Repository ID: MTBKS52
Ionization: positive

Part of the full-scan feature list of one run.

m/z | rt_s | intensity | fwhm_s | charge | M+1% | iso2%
822.902 | 1064 | 1.8e1 | 3 | - | - | -
735.734 | 1064 | 1.6e1 | 4 | - | - | -
469.899 | 1064 | 7.8e1 | 15 | - | - | -
578.524 | 1064 | 7.0e1 | 6 | - | - | -
554.529 | 1064 | 5.5e1 | 6 | - | - | -
640.565 | 1064 | 5.5e1 | 5 | - | - | -
670.577 | 1064 | 4.6e1 | 8 | - | - | -
559.452 | 1064 | 3.0e1 | 6 | - | - | -
564.509 | 1065 | 6.9e1 | 5 | - | - | -
658.566 | 1065 | 6.5e1 | 9 | - | - | -
628.533 | 1065 | 5.2e1 | 7 | - | - | -
522.463 | 1065 | 4.2e1 | 7 | - | - | -
663.603 | 1065 | 4.1e1 | 5 | - | - | -
551.493 | 1065 | 3.7e1 | 18 | - | - | -
561.465 | 1065 | 3.6e1 | 7 | - | - | -
587.486 | 1065 | 3.4e1 | 3 | - | - | -
338.327 | 1065 | 3.0e1 | 6 | - | - | -
651.617 | 1065 | 2.8e1 | 4 | - | - | -
715.633 | 1065 | 2.7e1 | 3 | - | - | -
669.534 | 1065 | 2.5e1 | 4 | - | - | -
679.644 | 1065 | 2.5e1 | 6 | - | - | -
841.747 | 1065 | 2.2e1 | 3 | - | - | -
1385.582 | 1065 | 1.7e1 | 5 | - | - | -
1550.526 | 1065 | 1.6e1 | 5 | - | - | -
664.614 | 1065 | 7.8e1 | 16 | - | - | -
616.523 | 1065 | 6.1e1 | 3 | - | - | -
702.626 | 1065 | 5.5e1 | 5 | - | - | -
562.488 | 1065 | 5.3e1 | 5 | - | - | -
629.529 | 1065 | 4.5e1 | 12 | - | - | -
674.594 | 1066 | 6.6e1 | 9 | - | - | -
101.074 | 1066 | 5.3e1 | 8 | - | - | -
565.504 | 1066 | 4.8e1 | 5 | - | - | -
510.464 | 1066 | 3.1e1 | 4 | - | - | -
506.431 | 1066 | 2.3e1 | 3 | - | - | -
197.973 | 1066 | 1.7e1 | 4 | - | - | -
596.563 | 1067 | 8.3e1 | 3 | - | - | -
644.557 | 1067 | 6.7e1 | 5 | 1 | 63 | -
638.604 | 1067 | 6.7e1 | 3 | - | - | -
631.538 | 1067 | 5.9e1 | 8 | - | - | -
690.636 | 1067 | 5.3e1 | 7 | - | - | -
530.806 | 1067 | 3.0e1 | 7 | - | - | -
604.531 | 1067 | 8.3e1 | 7 | - | - | -
648.581 | 1067 | 7.9e1 | 3 | - | - | -
580.534 | 1067 | 7.8e1 | 7 | - | - | -
678.626 | 1067 | 7.0e1 | 5 | - | - | -
660.592 | 1067 | 6.8e1 | 4 | - | - | -
540.507 | 1067 | 5.7e1 | 11 | - | - | -
589.493 | 1067 | 4.8e1 | 4 | - | - | -
273.161 | 1067 | 4.6e1 | 8 | - | - | -
531.433 | 1067 | 2.4e1 | 7 | - | - | -
1222.617 | 1067 | 2.2e1 | 3 | - | - | -
680.614 | 1068 | 6.1e1 | 2 | - | - | -
700.601 | 1068 | 5.0e1 | 5 | - | - | -
560.476 | 1068 | 4.8e1 | 5 | - | - | -
105.959 | 1068 | 3.7e1 | 3 | - | - | -
1045.704 | 1068 | 2.0e1 | 3 | - | - | -
102.037 | 1069 | 8.3e1 | 2 | - | - | -
312.878 | 1069 | 5.6e1 | 3 | - | - | -
102.512 | 1070 | 5.1e1 | 3 | - | - | -
485.249 | 1070 | 3.3e1 | 4 | - | - | -
158.004 | 1070 | 6.6e1 | 8 | - | - | -
137.965 | 1070 | 3.9e1 | 5 | - | - | -
124.962 | 1070 | 2.7e1 | 8 | - | - | -
358.792 | 1071 | 5.3e1 | 3 | - | - | -
420.759 | 1071 | 3.1e1 | 3 | - | - | -
130.013 | 1072 | 3.7e1 | 4 | - | - | -
283.900 | 1072 | 2.9e1 | 6 | - | - | -
254.906 | 1072 | 7.6e1 | 6 | - | - | -
253.903 | 1073 | 6.6e1 | 5 | - | - | -
370.817 | 1073 | 4.5e1 | 3 | - | - | -
488.699 | 1073 | 1.3e1 | 5 | - | - | -
313.798 | 1073 | 7.2e1 | 5 | - | - | -
131.935 | 1073 | 6.6e1 | 4 | - | - | -
353.816 | 1073 | 5.6e1 | 4 | - | - | -
312.792 | 1073 | 3.0e1 | 4 | - | - | -
397.718 | 1073 | 2.7e1 | 5 | - | - | -
178.991 | 1073 | 1.5e1 | 3 | - | - | -
172.957 | 1074 | 6.8e1 | 3 | - | - | -
212.876 | 1074 | 3.1e1 | 5 | - | - | -
133.930 | 1074 | 1.9e1 | 5 | - | - | -
271.879 | 1074 | 1.6e1 | 3 | - | - | -
169.978 | 1075 | 6.5e1 | 7 | - | - | -
102.020 | 1075 | 2.5e1 | 3 | - | - | -
199.984 | 1075 | 2.1e1 | 11 | - | - | -
108.964 | 1075 | 1.9e1 | 5 | - | - | -
156.970 | 1076 | 5.0e1 | 12 | - | - | -
299.892 | 1076 | 2.9e1 | 4 | - | - | -
163.991 | 1076 | 2.4e1 | 10 | - | - | -
131.971 | 1076 | 2.3e1 | 4 | - | - | -
100.515 | 1076 | 2.0e1 | 5 | - | - | -
117.968 | 1076 | 1.6e1 | 6 | - | - | -
126.966 | 1076 | 4.1e1 | 6 | - | - | -
145.934 | 1076 | 3.8e1 | 12 | - | - | -
110.524 | 1076 | 3.4e1 | 11 | - | - | -
304.876 | 1076 | 3.3e1 | 6 | - | - | -
410.759 | 1077 | 1.7e1 | 6 | - | - | -
109.024 | 1077 | 1.5e1 | 7 | - | - | -
147.970 | 1077 | 7.4e1 | 13 | - | - | -
408.765 | 1077 | 6.0e1 | 4 | - | - | -
142.967 | 1077 | 5.8e1 | 5 | - | - | -
165.984 | 1077 | 2.4e1 | 4 | - | - | -
294.849 | 1077 | 1.4e1 | 5 | - | - | -
176.972 | 1078 | 1.4e1 | 5 | - | - | -
115.968 | 1078 | 3.6e1 | 5 | - | - | -
117.937 | 1078 | 2.3e1 | 2 | - | - | -
171.993 | 1079 | 7.5e1 | 16 | - | - | -
112.960 | 1079 | 4.6e1 | 5 | - | - | -
236.937 | 1079 | 2.2e1 | 3 | - | - | -
455.744 | 1079 | 3.0e1 | 2 | - | - | -
136.464 | 1079 | 2.2e1 | 5 | - | - | -
193.920 | 1080 | 7.8e1 | 22 | - | - | -
147.972 | 1080 | 6.3e1 | 5 | - | - | -
144.985 | 1080 | 3.3e1 | 8 | - | - | -
114.970 | 1080 | 6.9e1 | 27 | - | - | -
275.884 | 1080 | 4.2e1 | 3 | - | - | -
185.957 | 1080 | 3.4e1 | 8 | - | - | -
234.941 | 1081 | 8.3e1 | 11 | - | - | -
206.427 | 1081 | 1.6e1 | 6 | - | - | -
125.967 | 1081 | 1.5e1 | 6 | - | - | -
133.975 | 1081 | 1.5e1 | 6 | - | - | -
149.958 | 1081 | 2.9e1 | 6 | - | - | -
130.013 | 1081 | 1.7e1 | 4 | - | - | -
414.723 | 1082 | 4.5e1 | 12 | - | - | -
410.757 | 1082 | 2.4e1 | 3 | - | - | -
293.835 | 1082 | 5.2e1 | 8 | - | - | -
112.965 | 1083 | 5.3e1 | 8 | - | - | -
310.838 | 1083 | 4.1e1 | 5 | - | - | -
112.022 | 1083 | 2.4e1 | 10 | - | - | -
223.907 | 1083 | 1.9e1 | 8 | - | - | -
186.958 | 1083 | 7.8e1 | 6 | - | - | -
210.920 | 1083 | 2.8e1 | 8 | - | - | -
102.021 | 1083 | 1.6e1 | 8 | - | - | -
408.760 | 1084 | 3.4e1 | 3 | - | - | -
236.940 | 1084 | 2.1e1 | 10 | - | - | -
165.448 | 1085 | 3.6e1 | 11 | 1 | 19 | -
117.939 | 1085 | 2.6e1 | 3 | - | - | -
125.471 | 1085 | 2.0e1 | 11 | - | - | -
223.983 | 1085 | 1.3e1 | 5 | - | - | -
133.972 | 1085 | 1.9e1 | 6 | - | - | -
256.879 | 1086 | 2.1e1 | 3 | - | - | -
230.889 | 1086 | 2.0e1 | 5 | - | - | -
299.892 | 1086 | 1.9e1 | 4 | - | - | -
125.474 | 1086 | 1.7e1 | 7 | - | - | -
361.777 | 1087 | 1.4e1 | 6 | - | - | -
408.770 | 1087 | 4.5e1 | 7 | - | - | -
300.885 | 1087 | 1.5e1 | 4 | - | - | -
115.972 | 1088 | 4.6e1 | 11 | - | - | -
100.515 | 1088 | 1.8e1 | 7 | - | - | -
276.882 | 1088 | 2.4e1 | 6 | - | - | -
112.019 | 1088 | 1.7e1 | 4 | - | - | -
144.986 | 1088 | 1.7e1 | 3 | - | - | -
111.974 | 1089 | 6.6e1 | 8 | - | - | -
147.965 | 1089 | 2.2e1 | 3 | - | - | -
218.870 | 1089 | 1.6e1 | 5 | - | - | -
363.772 | 1090 | 3.6e1 | 7 | - | - | -
126.972 | 1090 | 1.4e1 | 4 | - | - | -
310.839 | 1091 | 4.1e1 | 4 | - | - | -
117.935 | 1091 | 2.1e1 | 4 | - | - | -
100.513 | 1091 | 1.7e1 | 6 | - | - | -
244.860 | 1092 | 2.7e1 | 4 | - | - | -
304.876 | 1092 | 2.0e1 | 12 | - | - | -
149.956 | 1092 | 1.9e1 | 4 | - | - | -
171.996 | 1092 | 1.9e1 | 5 | - | - | -
139.968 | 1093 | 8.0e1 | 25 | - | - | -
480.676 | 1093 | 1.4e1 | 11 | - | - | -
276.886 | 1093 | 2.3e1 | 4 | - | - | -
334.858 | 1094 | 3.2e1 | 3 | - | - | -
398.736 | 1094 | 1.5e1 | 5 | - | - | -
275.880 | 1095 | 2.0e1 | 6 | - | - | -
159.969 | 1096 | 4.7e1 | 4 | - | - | -
256.874 | 1096 | 2.1e1 | 4 | - | - | -
363.769 | 1097 | 2.7e1 | 4 | - | - | -
408.758 | 1097 | 3.7e1 | 6 | - | - | -
115.972 | 1097 | 3.2e1 | 4 | - | - | -
140.960 | 1098 | 1.9e1 | 7 | - | - | -
100.513 | 1098 | 1.5e1 | 6 | - | - | -
139.964 | 1098 | 5.3e1 | 5 | - | - | -
158.006 | 1098 | 2.0e1 | 7 | - | - | -
110.019 | 1099 | 1.7e1 | 4 | - | - | -
159.967 | 1100 | 4.0e1 | 5 | - | - | -
235.862 | 1100 | 1.4e1 | 6 | - | - | -
142.963 | 1101 | 5.5e1 | 19 | - | - | -
263.853 | 1101 | 3.5e1 | 7 | - | - | -
117.938 | 1101 | 2.8e1 | 8 | - | - | -
143.962 | 1102 | 4.9e1 | 50 | - | - | -
115.975 | 1104 | 1.9e1 | 4 | - | - | -
186.954 | 1105 | 4.5e1 | 12 | - | - | -
112.964 | 1106 | 2.0e1 | 6 | - | - | -
100.935 | 1108 | 1.8e1 | 17 | - | - | -
263.859 | 1109 | 2.6e1 | 6 | - | - | -
112.959 | 1109 | 1.5e1 | 10 | - | - | -
159.971 | 1112 | 3.3e1 | 2 | - | - | -
258.878 | 1113 | 5.7e1 | 14 | - | - | -
139.970 | 1113 | 5.0e1 | 4 | - | - | -
241.886 | 1115 | 1.9e1 | 3 | - | - | -
146.942 | 1115 | 2.9e1 | 11 | - | - | -
158.006 | 1116 | 1.3e1 | 5 | - | - | -
139.966 | 1118 | 3.0e1 | 7 | - | - | -
117.940 | 1119 | 4.0e1 | 20 | - | - | -
114.972 | 1120 | 2.4e1 | 8 | - | - | -
